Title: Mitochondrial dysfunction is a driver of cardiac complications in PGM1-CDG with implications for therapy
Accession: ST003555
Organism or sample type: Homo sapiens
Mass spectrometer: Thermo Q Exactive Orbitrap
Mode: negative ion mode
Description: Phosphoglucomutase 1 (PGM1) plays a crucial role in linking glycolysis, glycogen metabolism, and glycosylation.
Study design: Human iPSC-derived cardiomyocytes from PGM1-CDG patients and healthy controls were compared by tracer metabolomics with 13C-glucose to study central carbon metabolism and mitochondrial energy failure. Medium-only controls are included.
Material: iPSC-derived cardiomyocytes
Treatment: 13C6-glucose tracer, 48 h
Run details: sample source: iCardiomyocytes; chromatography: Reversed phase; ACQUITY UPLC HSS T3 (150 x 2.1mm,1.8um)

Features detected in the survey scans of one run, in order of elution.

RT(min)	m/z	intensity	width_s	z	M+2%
24.40	456.305	1.1e6	13	-	-
24.40	147.030	5.7e5	7	-	-
24.41	141.092	4.8e6	5	-	-
24.41	124.040	7.3e5	6	-	-
24.41	226.161	6.0e5	18	-	-
24.41	226.105	4.8e5	10	-	-
24.42	212.157	3.7e6	18	-	-
24.42	212.154	2.0e6	17	-	-
24.42	421.307	7.1e5	13	-	-
24.42	210.141	5.3e5	21	-	-
24.43	126.129	2.2e6	9	-	-
24.43	258.171	1.9e6	13	-	-
24.43	129.111	5.7e5	15	-	-
24.44	210.145	3.5e6	6	-	-
24.45	74.033	3.4e6	7	-	-
24.45	284.150	9.5e5	21	-	-
24.45	98.939	5.1e5	81	-	-
24.45	210.138	5.0e5	6	-	-
24.46	226.140	8.0e6	14	-	-
24.46	258.134	4.8e6	12	1	-
24.47	211.147	1.5e6	18	1	-
24.47	243.123	5.0e5	15	-	-
24.48	210.156	2.0e6	10	1	-
24.48	210.158	1.3e6	3	1	-
24.48	226.055	1.1e6	3	-	-
24.49	227.154	8.6e5	9	-	-
24.50	390.150	1.2e6	35	-	-
24.50	294.132	1.0e6	38	-	-
24.50	468.308	6.1e5	12	-	-
24.51	200.129	3.5e6	14	-	-
24.51	226.235	6.1e5	5	-	-
24.52	246.126	9.3e5	14	-	-
24.52	133.924	7.5e5	58	-	-
24.52	252.124	6.3e5	15	-	-
24.52	351.264	5.3e5	15	-	-
24.54	292.152	9.8e5	15	-	-
24.55	116.929	1.3e7	27	-	-
24.55	100.934	1.0e7	192	-	-
24.55	147.030	6.4e5	193	-	-
24.60	124.040	5.6e5	14	-	-
24.61	338.269	5.6e5	15	-	-
24.62	226.055	6.7e5	15	-	-
24.64	285.262	3.2e6	17	-	-
24.64	481.328	5.1e5	19	-	-
24.65	209.166	7.4e5	71	-	-
24.66	212.166	4.0e6	22	-	-
24.66	525.355	2.1e6	46	-	-
24.66	251.176	1.7e6	17	1	-
24.66	313.213	1.2e6	46	1	-
24.66	574.387	9.9e5	11	1	-
24.66	539.334	7.4e5	29	1	-
24.68	347.233	9.8e5	11	-	-
24.68	471.308	8.0e5	14	1	-
24.68	286.238	4.7e5	110	-	-
24.69	142.124	5.5e6	13	1	-
24.70	244.155	2.2e6	14	1	-
24.70	156.100	5.0e5	7	-	-
24.71	509.360	4.6e6	13	1	-
24.71	312.127	2.1e6	11	1	-
24.71	191.108	7.1e5	15	-	-
24.72	342.228	1.1e7	15	1	-
24.72	240.124	1.2e6	27	1	-
24.72	196.098	6.2e5	31	-	-
24.72	113.097	4.9e5	89	-	-
24.73	310.166	1.5e6	18	1	-
24.75	227.129	1.7e7	12	1	-
24.75	183.139	1.6e6	11	-	-
24.76	140.145	4.9e5	13	-	-
24.78	210.146	1.1e6	18	-	-
24.78	166.124	9.0e5	13	-	-
24.78	197.118	7.1e5	40	-	-
24.78	454.281	7.0e5	11	1	-
24.78	285.182	5.5e5	20	-	-
24.79	184.134	5.3e6	13	1	-
24.79	340.285	5.0e5	19	-	-
24.80	345.210	6.4e5	17	-	-
24.80	340.139	5.5e5	11	-	-
24.81	229.144	1.1e7	13	1	-
24.81	511.339	2.8e6	21	1	-
24.81	330.191	6.2e5	35	-	-
24.82	510.392	2.0e6	13	1	-
24.84	343.259	1.1e7	15	1	-
24.84	344.207	3.2e6	19	-	-
24.84	199.134	1.0e6	21	-	-
24.84	319.215	7.0e5	14	-	-
24.84	370.186	5.1e5	17	-	-
24.84	237.161	5.1e5	18	-	-
24.84	225.161	5.0e5	19	-	-
24.85	283.239	2.5e6	15	1	-
24.85	266.140	8.7e5	44	-	-
24.85	324.145	4.9e5	12	-	-
24.86	297.189	1.9e6	16	-	-
24.86	238.145	1.9e6	22	-	-
24.86	289.165	9.5e5	32	-	-
24.86	138.092	7.5e5	13	-	-
24.88	238.108	9.3e5	13	-	-
24.89	243.179	8.1e5	14	-	-
24.92	243.171	2.3e6	13	1	-
24.92	242.176	5.4e6	15	-	-
24.92	209.118	8.0e5	14	-	-
24.92	328.176	6.6e5	68	-	-
24.92	142.087	6.5e5	121	-	-
24.92	483.308	6.2e5	15	-	-
24.92	144.103	5.2e5	227	-	-
24.93	523.339	1.3e6	26	1	-
24.94	312.181	3.6e6	23	1	-
24.94	296.150	1.0e6	20	-	-
24.96	236.096	8.6e5	11	-	-
24.98	356.207	2.8e6	24	1	-
24.99	256.119	6.4e5	16	-	-
24.99	352.158	5.2e5	42	-	-
25.00	298.165	1.1e6	36	-	-
25.00	213.150	1.0e6	15	-	-
25.01	228.160	1.4e7	28	1	-
25.01	116.929	1.0e7	4	-	-
25.01	227.176	2.7e6	41	1	-
25.01	222.150	1.2e6	35	1	-
25.04	268.155	4.8e6	13	1	-
25.05	115.040	2.9e6	290	-	-
25.08	272.186	2.1e6	73	1	-
25.08	347.233	1.6e6	14	-	-
25.08	155.002	1.4e6	236	-	-
25.08	304.176	4.9e5	22	-	-
25.09	507.345	1.6e6	36	1	-
25.09	574.387	7.4e5	10	1	-
25.09	407.255	6.1e5	13	-	-
25.11	256.155	1.2e7	13	1	-
25.11	354.191	2.4e6	11	1	-
25.12	223.095	4.2e6	15	1	-
25.12	225.150	1.1e6	16	-	-
25.12	255.171	6.2e5	17	-	-
25.13	210.145	7.9e5	22	-	-
25.14	199.145	5.5e5	13	-	-
25.14	254.176	6.0e6	17	1	-
25.14	367.296	1.3e6	15	1	-
25.19	183.139	1.4e6	16	-	-
25.20	239.176	1.2e6	14	-	-
25.20	285.218	6.0e5	16	-	-
25.20	187.134	5.0e5	15	-	-
25.21	295.202	1.3e7	13	1	-
25.21	303.228	2.2e6	14	-	-
25.21	522.355	2.0e6	11	1	-
25.23	153.092	1.2e6	28	-	-
25.27	298.274	5.6e5	14	-	-
25.28	284.150	1.8e6	9	1	-
25.29	143.108	1.4e7	14	-	-
25.29	159.103	6.7e6	258	1	-
25.29	116.921	4.8e6	60	-	-
25.29	284.186	3.1e6	18	1	-
25.29	214.181	1.7e6	340	-	-
25.29	239.129	1.2e6	10	-	-
25.29	201.150	8.3e5	11	-	-
25.29	208.101	7.7e5	9	-	-
25.29	295.154	6.1e5	13	-	-
25.29	220.134	5.5e5	23	-	-
25.29	195.139	5.0e5	13	-	-
25.29	194.155	4.8e5	14	-	-
25.30	340.212	6.6e6	18	1	-
25.31	209.106	1.1e6	13	-	-
25.31	372.202	5.7e5	14	-	-
25.33	328.249	6.2e5	11	-	-
25.34	288.181	5.5e6	64	-	-
25.34	144.111	1.2e6	13	-	-
25.34	264.160	9.7e5	12	-	-
25.34	143.071	8.1e5	43	-	-
25.34	151.077	7.1e5	11	-	-
25.35	296.186	1.1e7	19	1	-
25.35	98.061	4.3e6	39	-	-
25.35	303.192	1.8e6	20	-	-
25.35	301.213	1.5e6	16	1	-
25.35	241.192	1.3e6	14	-	-
25.35	378.189	4.9e5	8	-	-
25.37	155.071	1.3e6	276	-	-
25.37	219.143	6.6e5	317	-	-
25.37	243.171	1.6e6	17	1	-
25.37	207.150	1.5e6	16	1	-
25.37	252.160	1.1e6	105	-	-
25.38	425.338	1.4e7	13	1	3
25.38	226.181	2.0e6	17	1	-
25.38	297.218	1.8e6	32	1	-
25.38	293.187	5.2e5	41	-	-
25.39	119.035	4.7e6	274	1	-
25.39	411.322	1.0e6	15	1	-
25.40	312.127	1.5e6	11	1	-
25.40	277.192	5.3e5	17	-	-
25.41	154.124	1.0e6	10	-	-
25.42	521.360	9.1e5	7	-	-
25.42	606.486	4.9e5	9	1	-
25.43	322.163	3.5e6	12	1	-
25.43	184.171	2.1e6	13	1	-
25.43	537.355	6.6e5	10	-	-
25.43	536.371	6.4e5	11	-	-
25.43	489.295	5.6e5	12	-	-
25.43	451.318	5.5e5	12	-	-
25.44	481.328	3.2e6	9	1	-
25.44	467.313	2.5e6	11	1	-
25.44	503.310	7.0e5	9	-	-
25.45	399.286	7.9e5	18	1	-
25.45	469.328	7.3e5	12	-	-
25.45	236.202	6.9e5	11	-	-
